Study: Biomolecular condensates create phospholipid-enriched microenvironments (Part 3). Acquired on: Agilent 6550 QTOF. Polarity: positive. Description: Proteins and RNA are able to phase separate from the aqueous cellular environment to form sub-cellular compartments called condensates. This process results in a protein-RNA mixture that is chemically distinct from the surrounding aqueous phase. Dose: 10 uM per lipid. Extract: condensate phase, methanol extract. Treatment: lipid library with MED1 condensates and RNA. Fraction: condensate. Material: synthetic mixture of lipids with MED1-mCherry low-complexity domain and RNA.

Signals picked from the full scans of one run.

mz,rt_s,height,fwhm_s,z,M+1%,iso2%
774.591,164,2.1e4,38,-,-,-
297.242,164,1.8e4,24,-,-,-
311.256,164,1.5e4,24,-,-,-
663.459,164,1.5e4,21,-,-,-
162.076,165,5.6e4,17,-,-,-
151.096,165,4.9e4,24,-,-,-
159.078,165,4.6e4,14,-,-,-
416.247,165,4.3e4,24,-,-,-
131.081,165,3.7e4,13,-,-,-
143.079,165,2.9e4,13,-,-,-
269.211,165,2.0e4,24,-,-,-
168.122,165,1.9e4,18,-,-,-
271.192,165,1.8e4,13,-,-,-
203.104,165,1.7e4,23,-,-,-
283.226,165,1.6e4,17,-,-,-
391.284,165,1.4e4,22,-,-,-
164.092,166,2.7e4,14,-,-,-
279.157,166,2.1e4,11,-,-,-
255.194,166,2.0e4,18,-,-,-
444.317,167,6.9e4,21,1,24,-
295.198,167,3.6e4,11,-,-,-
61.039,167,2.9e4,12,-,-,-
255.232,167,2.0e4,11,-,-,-
307.300,167,1.8e4,18,-,-,-
335.331,167,1.8e4,22,-,-,-
732.546,167,1.7e4,16,-,-,-
860.667,168,6.9e4,17,1,49,-
270.191,168,4.6e4,14,-,-,-
321.315,168,2.5e4,22,-,-,-
993.748,168,2.1e4,13,-,-,-
269.248,168,2.0e4,11,-,-,-
245.101,168,1.6e4,5,-,-,-
503.360,168,1.5e4,19,-,-,-
284.295,168,1.4e4,6,-,-,-
836.600,168,1.3e4,6,-,-,-
251.238,169,5.3e4,14,-,-,-
238.143,169,2.8e4,25,-,-,-
241.216,169,2.1e4,11,-,-,-
171.113,169,2.0e4,10,-,-,-
291.267,169,2.0e4,13,-,-,-
209.154,169,1.9e4,12,-,-,-
134.082,169,1.7e4,7,-,-,-
236.127,169,1.5e4,7,-,-,-
221.118,170,6.8e4,15,-,-,-
133.086,170,3.7e4,10,-,-,-
177.112,170,3.7e4,11,-,-,-
89.060,170,3.2e4,11,-,-,-
237.222,170,2.5e4,14,-,-,-
227.165,170,1.8e4,13,-,-,-
213.107,170,1.6e4,7,-,-,-
246.169,171,1.4e4,7,-,-,-
810.558,172,3.3e4,20,1,45,-
832.636,172,3.1e4,23,1,54,-
262.180,172,1.4e4,6,-,-,-
209.118,173,4.7e4,16,-,-,-
420.332,173,3.8e4,16,-,-,-
386.239,173,3.2e4,25,-,-,-
430.265,173,3.1e4,15,-,-,-
223.206,173,3.1e4,12,-,-,-
225.149,173,3.0e4,14,-,-,-
213.151,173,2.8e4,12,-,-,-
60.043,173,2.4e4,24,-,-,-
387.277,173,1.9e4,17,-,-,-
263.235,173,1.7e4,9,-,-,-
378.188,174,5.5e4,7,-,-,-
371.076,174,4.1e4,12,-,-,-
488.341,174,3.5e4,7,-,-,-
247.093,174,3.0e4,17,-,-,-
149.023,174,2.8e4,19,-,-,-
272.173,174,2.5e4,7,-,-,-
89.070,174,2.1e4,9,-,-,-
277.252,174,1.7e4,10,-,-,-
773.588,175,3.1e4,78,-,-,-
720.511,176,1.5e4,12,-,-,-
331.269,177,4.0e4,22,-,-,-
225.159,177,3.2e4,22,-,-,-
386.250,177,3.2e4,11,-,-,-
149.033,177,2.4e4,19,-,-,-
227.211,177,1.9e4,15,-,-,-
255.242,177,1.8e4,9,-,-,-
432.244,177,1.7e4,35,-,-,-
271.201,177,1.6e4,5,-,-,-
283.235,177,1.6e4,6,-,-,-
223.130,177,1.5e4,8,-,-,-
296.107,178,3.7e4,294,-,-,-
415.221,178,3.4e4,21,-,-,-
295.207,178,3.4e4,17,-,-,-
354.239,178,2.6e4,20,-,-,-
662.470,178,2.0e4,32,-,-,-
269.257,178,1.8e4,12,-,-,-
254.175,179,5.2e4,17,-,-,-
219.135,179,5.0e4,8,-,-,-
326.214,179,2.1e4,15,-,-,-
321.326,179,2.0e4,12,-,-,-
297.252,179,1.7e4,8,-,-,-
272.182,180,3.0e4,17,-,-,-
241.191,180,2.0e4,12,-,-,-
279.171,180,1.8e4,11,-,-,-
263.245,180,1.7e4,6,-,-,-
604.430,181,3.0e4,31,-,-,-
